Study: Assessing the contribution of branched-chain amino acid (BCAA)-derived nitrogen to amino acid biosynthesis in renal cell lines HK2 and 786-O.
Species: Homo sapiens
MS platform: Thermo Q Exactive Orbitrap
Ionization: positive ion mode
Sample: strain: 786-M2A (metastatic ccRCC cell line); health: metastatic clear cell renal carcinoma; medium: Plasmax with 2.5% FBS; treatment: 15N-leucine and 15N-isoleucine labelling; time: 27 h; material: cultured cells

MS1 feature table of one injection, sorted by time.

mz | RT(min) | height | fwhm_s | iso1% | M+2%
622.689 | 13.17 | 2.2e5 | 27 | - | -
215.094 | 13.17 | 2.2e5 | 48 | - | -
622.939 | 13.17 | 1.5e5 | 24 | - | -
270.147 | 13.17 | 1.3e5 | 42 | - | -
665.537 | 13.17 | 1.2e5 | 11 | - | -
212.111 | 13.17 | 1.2e5 | 16 | - | -
159.076 | 13.17 | 1.1e5 | 53 | - | -
237.911 | 13.17 | 1.1e5 | 112 | - | -
142.938 | 13.17 | 1.1e5 | 14 | - | -
212.010 | 13.17 | 1.0e5 | 45 | - | -
246.133 | 13.17 | 8.9e4 | 99 | - | -
710.218 | 13.19 | 1.1e6 | 33 | - | -
709.646 | 13.19 | 5.3e5 | 28 | - | -
212.084 | 13.19 | 4.0e5 | 45 | - | -
307.082 | 13.19 | 3.7e5 | 11 | - | -
212.103 | 13.19 | 3.5e5 | 34 | - | -
307.581 | 13.19 | 2.7e5 | 10 | - | -
212.064 | 13.19 | 2.4e5 | 29 | - | -
160.075 | 13.19 | 2.0e5 | 23 | - | -
712.646 | 13.19 | 1.5e5 | 19 | 123 | -
150.026 | 13.19 | 9.6e4 | 89 | - | -
709.789 | 13.21 | 9.6e5 | 37 | - | -
621.191 | 13.21 | 5.1e5 | 24 | 95 | -
613.157 | 13.21 | 3.7e5 | 11 | 61 | 32
164.128 | 13.21 | 2.6e5 | 23 | - | -
249.071 | 13.21 | 1.9e5 | 10 | - | -
179.127 | 13.21 | 8.8e4 | 9 | - | -
711.358 | 13.23 | 6.2e5 | 34 | 31 | -
162.112 | 13.23 | 3.9e5 | 11 | - | -
320.242 | 13.23 | 3.7e5 | 92 | - | -
713.002 | 13.23 | 2.2e5 | 28 | 68 | -
432.067 | 13.23 | 1.0e5 | 48 | - | -
622.189 | 13.25 | 7.4e5 | 27 | - | -
570.997 | 13.25 | 3.4e5 | 37 | 48 | -
529.985 | 13.25 | 3.2e5 | 33 | 26 | -
525.028 | 13.25 | 1.5e5 | 33 | - | -
712.292 | 13.25 | 1.3e5 | 9 | - | -
212.178 | 13.25 | 1.0e5 | 39 | - | -
664.673 | 13.25 | 1.0e5 | 9 | - | -
710.075 | 13.27 | 1.1e6 | 35 | - | -
621.567 | 13.27 | 7.8e5 | 20 | - | -
262.050 | 13.27 | 2.4e5 | 28 | - | -
212.073 | 13.27 | 1.0e5 | 24 | - | -
708.077 | 13.27 | 1.0e5 | 42 | - | -
168.068 | 13.27 | 9.8e4 | 21 | - | -
153.091 | 13.27 | 9.0e4 | 5 | - | -
270.180 | 13.27 | 8.7e4 | 40 | - | -
622.315 | 13.29 | 6.1e5 | 47 | - | -
252.159 | 13.29 | 1.0e5 | 109 | - | -
111.044 | 13.29 | 8.5e4 | 125 | - | -
247.093 | 13.31 | 4.1e5 | 44 | - | -
342.201 | 13.31 | 2.4e5 | 40 | - | -
712.076 | 13.31 | 2.0e5 | 47 | - | -
173.092 | 13.31 | 1.0e5 | 102 | - | -
712.931 | 13.33 | 3.0e5 | 8 | - | -
711.644 | 13.33 | 2.8e5 | 39 | - | -
260.185 | 13.33 | 1.1e5 | 111 | - | -
572.996 | 13.33 | 9.4e4 | 26 | - | -
712.502 | 13.36 | 2.2e5 | 16 | - | -
248.090 | 13.36 | 1.1e5 | 33 | - | -
301.151 | 13.36 | 8.6e4 | 6 | - | -
315.158 | 13.38 | 1.7e5 | 50 | - | -
188.115 | 13.38 | 1.4e5 | 11 | - | -
713.289 | 13.38 | 1.0e5 | 9 | - | -
530.969 | 13.38 | 9.4e4 | 33 | - | -
212.012 | 13.38 | 9.1e4 | 10 | - | -
622.440 | 13.40 | 4.4e5 | 33 | - | -
622.565 | 13.40 | 3.3e5 | 29 | - | -
621.066 | 13.40 | 2.7e5 | 32 | - | -
712.149 | 13.40 | 1.2e5 | 20 | - | -
233.149 | 13.40 | 1.1e5 | 28 | - | -
404.024 | 13.42 | 1.0e5 | 26 | - | -
131.106 | 13.42 | 9.4e4 | 154 | - | -
665.403 | 13.44 | 1.3e5 | 10 | - | -
141.051 | 13.44 | 1.2e5 | 59 | - | -
164.091 | 13.44 | 1.0e5 | 63 | - | -
166.064 | 13.44 | 8.5e4 | 34 | - | -
98.984 | 13.46 | 7.6e5 | 15 | - | -
137.058 | 13.46 | 6.3e5 | 25 | - | -
134.081 | 13.46 | 1.1e5 | 107 | - | -
137.983 | 13.46 | 9.7e4 | 45 | - | -
261.159 | 13.46 | 9.4e4 | 38 | - | -
284.196 | 13.48 | 1.3e5 | 63 | - | -
711.861 | 13.48 | 1.3e5 | 5 | - | -
712.646 | 13.48 | 1.2e5 | 18 | - | -
136.105 | 13.50 | 1.0e5 | 120 | - | -
221.138 | 13.50 | 9.5e4 | 40 | - | -
713.144 | 13.52 | 2.1e5 | 13 | - | -
143.081 | 13.52 | 9.7e4 | 125 | - | -
215.016 | 13.57 | 2.3e5 | 16 | - | -
205.154 | 13.57 | 1.2e5 | 13 | - | -
297.916 | 13.57 | 1.0e5 | 77 | - | -
233.654 | 13.59 | 1.6e5 | 20 | - | -
212.081 | 13.59 | 1.1e5 | 13 | - | -
714.721 | 13.61 | 1.2e5 | 16 | - | -
158.165 | 13.61 | 1.0e5 | 34 | - | -
143.106 | 13.61 | 9.7e4 | 105 | - | -
177.112 | 13.61 | 9.1e4 | 101 | - | -
212.124 | 13.63 | 1.2e5 | 11 | - | -
215.023 | 13.65 | 9.8e4 | 150 | - | -
85.051 | 13.67 | 1.2e5 | 97 | - | -
127.112 | 13.67 | 9.6e4 | 19 | - | -
332.279 | 13.67 | 8.8e4 | 41 | - | -
660.972 | 13.69 | 1.8e5 | 10 | - | -
430.070 | 13.69 | 1.2e5 | 19 | - | -
275.103 | 13.69 | 1.0e5 | 36 | - | -
319.898 | 13.69 | 8.9e4 | 35 | - | -
98.984 | 13.71 | 8.7e5 | 13 | - | -
712.857 | 13.71 | 2.4e5 | 9 | - | -
302.147 | 13.71 | 1.5e5 | 23 | - | -
348.989 | 13.71 | 1.3e5 | 33 | - | -
316.187 | 13.71 | 1.2e5 | 26 | - | -
405.198 | 13.71 | 1.1e5 | 163 | - | -
306.092 | 13.71 | 9.5e4 | 8 | - | -
88.050 | 13.71 | 9.4e4 | 35 | - | -
138.068 | 13.73 | 9.6e5 | 5 | - | -
146.081 | 13.73 | 1.2e5 | 112 | - | -
188.128 | 13.73 | 1.1e5 | 110 | - | -
712.502 | 13.73 | 1.1e5 | 11 | - | -
399.143 | 13.75 | 1.9e5 | 21 | - | -
344.227 | 13.75 | 1.2e5 | 64 | - | -
151.111 | 13.75 | 1.1e5 | 81 | - | -
713.144 | 13.75 | 9.6e4 | 9 | - | -
335.157 | 13.75 | 8.9e4 | 16 | - | -
277.198 | 13.77 | 1.9e5 | 119 | - | -
92.049 | 13.77 | 1.1e5 | 21 | - | -
193.094 | 13.77 | 1.0e5 | 10 | - | -
176.989 | 13.77 | 1.0e5 | 34 | - | -
88.075 | 13.80 | 8.8e5 | 106 | - | -
129.138 | 13.80 | 6.3e5 | 19 | - | -
151.032 | 13.80 | 1.9e5 | 243 | - | -
214.646 | 13.80 | 1.5e5 | 9 | - | -
215.125 | 13.80 | 1.4e5 | 6 | - | -
125.038 | 13.80 | 1.4e5 | 35 | - | -
133.086 | 13.80 | 1.2e5 | 19 | - | -
137.058 | 13.82 | 9.9e5 | 6 | - | -
716.219 | 13.82 | 5.7e5 | 20 | - | -
621.939 | 13.82 | 4.6e5 | 6 | - | -
93.056 | 13.82 | 4.0e5 | 6 | - | -
714.556 | 13.82 | 2.6e5 | 14 | - | -
122.081 | 13.82 | 2.4e5 | 73 | - | -
714.972 | 13.82 | 1.4e5 | 6 | - | -
185.128 | 13.84 | 1.1e6 | 13 | - | -
137.062 | 13.84 | 1.1e6 | 8 | - | -
137.083 | 13.84 | 7.5e5 | 11 | - | -
137.025 | 13.84 | 6.3e5 | 13 | - | -
713.215 | 13.84 | 3.6e5 | 6 | - | -
713.002 | 13.84 | 2.8e5 | 16 | - | -
712.788 | 13.84 | 2.7e5 | 9 | - | -
716.470 | 13.84 | 2.4e5 | 19 | - | -
217.950 | 13.84 | 2.0e5 | 10 | - | -
167.106 | 13.84 | 1.5e5 | 6 | - | -
506.958 | 13.84 | 1.5e5 | 10 | - | -
137.081 | 13.86 | 1.2e6 | 13 | - | -
619.070 | 13.86 | 7.3e5 | 6 | - | -
716.136 | 13.86 | 7.2e5 | 13 | - | -
137.085 | 13.86 | 6.5e5 | 15 | - | -
621.566 | 13.86 | 5.8e5 | 8 | - | -
484.974 | 13.86 | 4.0e5 | 29 | - | -
714.640 | 13.86 | 2.4e5 | 8 | - | -
502.001 | 13.88 | 7.0e5 | 33 | 33 | -
661.282 | 13.88 | 5.3e5 | 6 | - | -
156.076 | 13.88 | 5.2e5 | 63 | - | -
714.807 | 13.88 | 2.9e5 | 14 | - | -
711.934 | 13.88 | 2.6e5 | 14 | - | -
84.064 | 13.88 | 8.8e4 | 42 | - | -
715.722 | 13.90 | 6.3e5 | 6 | - | -
93.056 | 13.90 | 5.8e5 | 5 | - | -
716.303 | 13.90 | 5.1e5 | 18 | - | -
250.037 | 13.90 | 2.1e5 | 8 | - | -
102.127 | 13.92 | 7.8e5 | 405 | - | -
110.060 | 13.92 | 2.6e5 | 15 | - | -
106.028 | 13.92 | 2.6e5 | 18 | - | -
141.091 | 13.92 | 1.8e5 | 229 | - | -
158.096 | 13.92 | 1.8e5 | 49 | - | -
656.663 | 13.92 | 1.7e5 | 6 | - | -
137.028 | 13.94 | 9.4e5 | 6 | - | -
715.887 | 13.94 | 8.1e5 | 21 | - | -
298.186 | 13.94 | 6.7e5 | 16 | 12 | -
94.065 | 13.94 | 6.5e5 | 19 | - | -
179.128 | 13.94 | 5.6e5 | 13 | - | -
109.101 | 13.94 | 1.8e5 | 121 | - | -
618.944 | 13.96 | 5.7e5 | 13 | 45 | -
621.940 | 13.96 | 4.8e5 | 11 | - | -
621.816 | 13.96 | 3.1e5 | 6 | - | -
712.006 | 13.96 | 2.8e5 | 8 | - | -
618.071 | 13.96 | 2.6e5 | 16 | - | -
715.554 | 13.96 | 2.4e5 | 13 | - | -
388.226 | 13.96 | 2.1e5 | 204 | - | -
277.094 | 13.96 | 1.7e5 | 23 | - | -
138.055 | 13.96 | 1.0e5 | 18 | - | -
714.640 | 13.98 | 2.2e5 | 5 | - | -
262.123 | 13.98 | 2.2e5 | 15 | - | -
306.180 | 13.98 | 1.5e5 | 8 | - | -
622.314 | 14.00 | 7.4e5 | 5 | - | -
357.248 | 14.00 | 7.3e5 | 15 | 12 | -
715.970 | 14.00 | 5.6e5 | 13 | - | -
714.473 | 14.00 | 2.4e5 | 11 | - | -
382.865 | 14.00 | 2.4e5 | 30 | - | -
621.066 | 14.00 | 2.0e5 | 14 | - | -
133.076 | 14.00 | 1.8e5 | 19 | - | -
119.060 | 14.00 | 1.4e5 | 6 | - | -
622.690 | 14.00 | 1.4e5 | 32 | - | -
335.157 | 14.00 | 1.4e5 | 9 | - | -
137.116 | 14.03 | 8.8e5 | 5 | - | -
137.095 | 14.03 | 2.7e5 | 21 | - | -
661.127 | 14.03 | 2.4e5 | 13 | - | -
422.035 | 14.03 | 2.3e5 | 10 | - | -
158.173 | 14.03 | 1.9e5 | 39 | - | -
147.076 | 14.03 | 1.2e5 | 19 | - | -
716.053 | 14.05 | 7.3e5 | 9 | 69 | -
598.066 | 14.05 | 5.9e5 | 11 | 34 | -
712.789 | 14.05 | 2.5e5 | 9 | - | -
405.008 | 14.05 | 2.4e5 | 9 | - | -
661.050 | 14.05 | 2.3e5 | 33 | - | -
613.904 | 14.05 | 1.9e5 | 11 | - | -
712.221 | 14.05 | 1.4e5 | 8 | - | -
125.090 | 14.05 | 9.8e4 | 11 | - | -
618.694 | 14.07 | 3.4e5 | 10 | - | -
621.191 | 14.07 | 3.1e5 | 13 | - | -
619.069 | 14.07 | 3.1e5 | 17 | - | -
212.105 | 14.07 | 1.7e5 | 12 | - | -
284.196 | 14.07 | 1.5e5 | 33 | - | -
424.362 | 14.07 | 1.4e5 | 30 | - | -
660.973 | 14.07 | 1.3e5 | 11 | - | -
714.975 | 14.09 | 3.3e5 | 9 | - | -
706.223 | 14.09 | 3.1e5 | 10 | - | -
618.197 | 14.09 | 1.8e5 | 15 | - | -
713.143 | 14.09 | 1.5e5 | 11 | - | -
128.107 | 14.09 | 1.3e5 | 201 | - | -
165.113 | 14.09 | 9.3e4 | 12 | - | -
715.803 | 14.11 | 4.8e5 | 14 | - | -
712.861 | 14.11 | 2.7e5 | 9 | - | -
319.898 | 14.11 | 1.0e5 | 52 | - | -
716.553 | 14.13 | 2.1e5 | 9 | - | -
707.507 | 14.13 | 1.4e5 | 5 | - | -
705.936 | 14.13 | 1.1e5 | 5 | - | -
212.063 | 14.13 | 1.0e5 | 64 | - | -
240.170 | 14.13 | 1.0e5 | 196 | - | -
711.863 | 14.13 | 9.4e4 | 14 | - | -
137.066 | 14.15 | 9.0e5 | 5 | - | -
715.638 | 14.15 | 2.5e5 | 23 | - | -
115.075 | 14.15 | 1.2e5 | 349 | - | -
145.097 | 14.15 | 1.1e5 | 177 | - | -
164.128 | 14.15 | 9.8e4 | 78 | - | -
661.204 | 14.17 | 1.8e5 | 27 | - | -
125.090 | 14.17 | 1.2e5 | 8 | - | -
661.280 | 14.17 | 1.1e5 | 13 | - | -
570.456 | 14.17 | 9.2e4 | 114 | - | -
143.081 | 14.17 | 8.8e4 | 153 | - | -
243.157 | 14.20 | 2.3e5 | 14 | - | -
98.984 | 14.22 | 8.2e5 | 18 | - | -
341.879 | 14.22 | 1.0e5 | 63 | - | -
529.985 | 14.22 | 8.8e4 | 9 | - | -
132.076 | 14.24 | 6.3e5 | 5 | - | -
714.721 | 14.24 | 2.0e5 | 6 | - | -
139.050 | 14.24 | 1.5e5 | 6 | - | -
162.112 | 14.24 | 1.4e5 | 8 | - | -
258.109 | 14.26 | 2.3e5 | 8 | - | -
713.074 | 14.26 | 1.4e5 | 18 | - | -
180.101 | 14.26 | 1.0e5 | 189 | - | -
212.104 | 14.28 | 1.4e5 | 21 | - | -
354.284 | 14.28 | 8.7e4 | 190 | - | -
117.067 | 14.31 | 1.1e5 | 10 | - | -
155.079 | 14.31 | 9.8e4 | 17 | - | -
98.984 | 14.33 | 7.5e5 | 7 | - | -
284.888 | 14.33 | 1.4e5 | 55 | - | -
115.086 | 14.35 | 7.1e5 | 16 | - | -
255.097 | 14.35 | 4.5e5 | 21 | - | -
134.094 | 14.35 | 3.2e5 | 17 | - | -
483.991 | 14.35 | 3.2e5 | 44 | - | -
660.897 | 14.35 | 1.0e5 | 17 | - | -
306.870 | 14.35 | 9.5e4 | 69 | - | -
139.050 | 14.37 | 1.4e5 | 6 | - | -
117.067 | 14.37 | 1.1e5 | 12 | - | -
212.105 | 14.39 | 1.5e5 | 29 | - | -
189.134 | 14.41 | 1.7e5 | 16 | - | -
714.554 | 14.41 | 1.2e5 | 12 | - | -
619.320 | 14.43 | 1.1e5 | 26 | - | -
164.930 | 14.48 | 3.5e5 | 166 | - | -
239.931 | 14.48 | 1.5e5 | 131 | - | -
220.169 | 14.50 | 1.1e5 | 165 | - | -
618.570 | 14.52 | 2.8e5 | 5 | - | -
538.162 | 14.52 | 1.1e5 | 196 | - | -
204.922 | 14.52 | 9.9e4 | 29 | - | -
175.144 | 14.55 | 2.7e5 | 16 | - | -
139.050 | 14.57 | 1.4e5 | 12 | - | -
158.117 | 14.57 | 1.0e5 | 33 | - | -
706.364 | 14.59 | 1.4e5 | 13 | - | -
716.468 | 14.61 | 1.1e5 | 8 | - | -
618.196 | 14.61 | 1.0e5 | 13 | - | -
621.816 | 14.63 | 1.3e5 | 13 | - | -
258.109 | 14.63 | 8.7e4 | 22 | - | -
399.143 | 14.63 | 8.6e4 | 22 | - | -
98.984 | 14.66 | 8.4e5 | 20 | - | -
216.066 | 14.66 | 5.7e5 | 62 | - | -
621.941 | 14.66 | 2.1e5 | 21 | 66 | -
618.321 | 14.66 | 1.6e5 | 12 | - | -
706.792 | 14.66 | 1.0e5 | 47 | - | -
160.096 | 14.66 | 9.5e4 | 199 | - | -
173.092 | 14.66 | 9.5e4 | 104 | - | -
144.065 | 14.66 | 9.0e4 | 198 | - | -
344.058 | 14.68 | 7.1e5 | 9 | - | -
323.073 | 14.68 | 6.9e5 | 9 | 12 | -
195.122 | 14.68 | 2.7e5 | 200 | - | -
236.072 | 14.68 | 2.1e5 | 64 | - | -
212.084 | 14.68 | 1.7e5 | 46 | - | -
555.145 | 14.68 | 1.4e5 | 9 | - | -
275.103 | 14.68 | 1.2e5 | 85 | - | -
345.054 | 14.68 | 1.2e5 | 9 | - | -
468.388 | 14.68 | 1.0e5 | 106 | - | -
97.039 | 14.68 | 9.5e4 | 187 | - | -
276.071 | 14.68 | 9.3e4 | 6 | - | -
286.055 | 14.68 | 8.9e4 | 6 | - | -
250.050 | 14.70 | 7.3e5 | 25 | - | -
137.059 | 14.70 | 5.1e5 | 18 | - | -
235.080 | 14.70 | 3.3e5 | 35 | - | -
304.065 | 14.70 | 2.8e5 | 10 | - | -
139.049 | 14.70 | 1.6e5 | 10 | - | -
335.157 | 14.70 | 1.3e5 | 37 | - | -
237.196 | 14.70 | 1.1e5 | 118 | - | -
193.094 | 14.72 | 1.3e5 | 25 | - | -
157.097 | 14.72 | 9.3e4 | 156 | - | -
212.104 | 14.74 | 1.6e5 | 23 | - | -
711.501 | 14.74 | 1.2e5 | 28 | - | -
715.638 | 14.74 | 1.0e5 | 17 | - | -
216.631 | 14.76 | 3.3e5 | 14 | - | -
173.081 | 14.76 | 1.4e5 | 190 | - | -
85.051 | 14.76 | 1.2e5 | 190 | - | -
134.081 | 14.76 | 1.2e5 | 168 | - | -
155.117 | 14.76 | 1.1e5 | 198 | - | -
88.050 | 14.76 | 1.1e5 | 115 | - | -
154.086 | 14.76 | 1.0e5 | 198 | - | -
199.179 | 14.76 | 9.5e4 | 205 | - | -
139.050 | 14.79 | 1.5e5 | 9 | - | -
275.207 | 14.81 | 1.7e5 | 19 | - | -
129.138 | 14.83 | 9.4e5 | 203 | - | -
707.363 | 14.83 | 1.8e5 | 29 | - | -
622.565 | 14.83 | 1.0e5 | 23 | - | -
188.091 | 14.83 | 1.0e5 | 200 | - | -
621.316 | 14.83 | 9.4e4 | 9 | - | -
332.998 | 14.85 | 4.3e5 | 399 | - | -
621.692 | 14.85 | 1.6e5 | 14 | - | -
212.086 | 14.85 | 1.6e5 | 17 | - | -
131.118 | 14.85 | 9.5e4 | 112 | - | -
112.050 | 14.87 | 4.6e5 | 6 | - | -
166.143 | 14.87 | 1.2e5 | 195 | - | -
191.127 | 14.87 | 1.1e5 | 190 | - | -
139.050 | 14.92 | 1.3e5 | 5 | - | -
706.223 | 14.92 | 1.0e5 | 9 | - | -
137.079 | 14.96 | 1.0e5 | 169 | - | -
206.146 | 14.96 | 8.7e4 | 51 | - | -
523.997 | 14.98 | 1.6e5 | 65 | - | -
713.218 | 14.98 | 8.9e4 | 10 | - | -
188.175 | 15.00 | 3.6e5 | 46 | - | -
112.112 | 15.00 | 3.3e5 | 213 | - | -
139.050 | 15.00 | 1.3e5 | 9 | - | -
715.887 | 15.02 | 1.1e5 | 10 | - | -
428.035 | 15.05 | 1.7e5 | 13 | - | -
183.101 | 15.05 | 9.9e4 | 203 | - | -
98.984 | 15.07 | 8.4e5 | 26 | - | -
111.055 | 15.09 | 1.2e5 | 106 | - | -
129.066 | 15.09 | 9.0e4 | 79 | - | -
190.049 | 15.11 | 1.7e5 | 196 | - | -
193.133 | 15.11 | 1.2e5 | 196 | - | -
236.149 | 15.11 | 1.1e5 | 112 | - | -
706.223 | 15.11 | 1.0e5 | 5 | - | -
212.105 | 15.13 | 1.6e5 | 26 | - | -
215.094 | 15.13 | 1.2e5 | 82 | - | -
706.649 | 15.13 | 1.0e5 | 20 | - | -
237.169 | 15.13 | 9.5e4 | 205 | - | -
164.091 | 15.13 | 8.9e4 | 185 | - | -
157.083 | 15.13 | 8.5e4 | 76 | - | -
212.127 | 15.18 | 1.2e5 | 53 | - | -
715.970 | 15.18 | 1.1e5 | 14 | - | -
147.168 | 15.20 | 7.0e5 | 213 | - | -
99.091 | 15.20 | 1.1e5 | 19 | - | -
129.102 | 15.22 | 2.2e5 | 18 | - | -
158.165 | 15.22 | 1.7e5 | 198 | - | -
166.064 | 15.22 | 1.3e5 | 189 | - | -
279.158 | 15.24 | 5.2e5 | 399 | - | -
358.199 | 15.24 | 3.6e5 | 12 | - | -
169.094 | 15.24 | 3.0e5 | 16 | - | -
622.314 | 15.24 | 1.4e5 | 34 | - | -
172.133 | 15.26 | 1.4e5 | 196 | - | -
716.138 | 15.26 | 1.2e5 | 17 | - | -
128.070 | 15.29 | 5.2e5 | 20 | - | -
84.081 | 15.29 | 3.8e5 | 10 | - | -
234.133 | 15.29 | 3.1e5 | 369 | - | -
139.050 | 15.29 | 1.8e5 | 14 | - | -
212.084 | 15.29 | 1.6e5 | 110 | - | -
142.086 | 15.31 | 1.1e5 | 187 | - | -
150.026 | 15.31 | 8.4e4 | 187 | - | -
261.159 | 15.33 | 8.9e4 | 100 | - | -
98.984 | 15.35 | 8.5e5 | 9 | - | -
147.162 | 15.39 | 4.2e5 | 203 | - | -
706.367 | 15.46 | 8.7e4 | 9 | - | -
139.050 | 15.48 | 1.5e5 | 12 | - | -
174.112 | 15.48 | 1.0e5 | 196 | - | -
326.987 | 15.48 | 8.4e4 | 63 | - | -
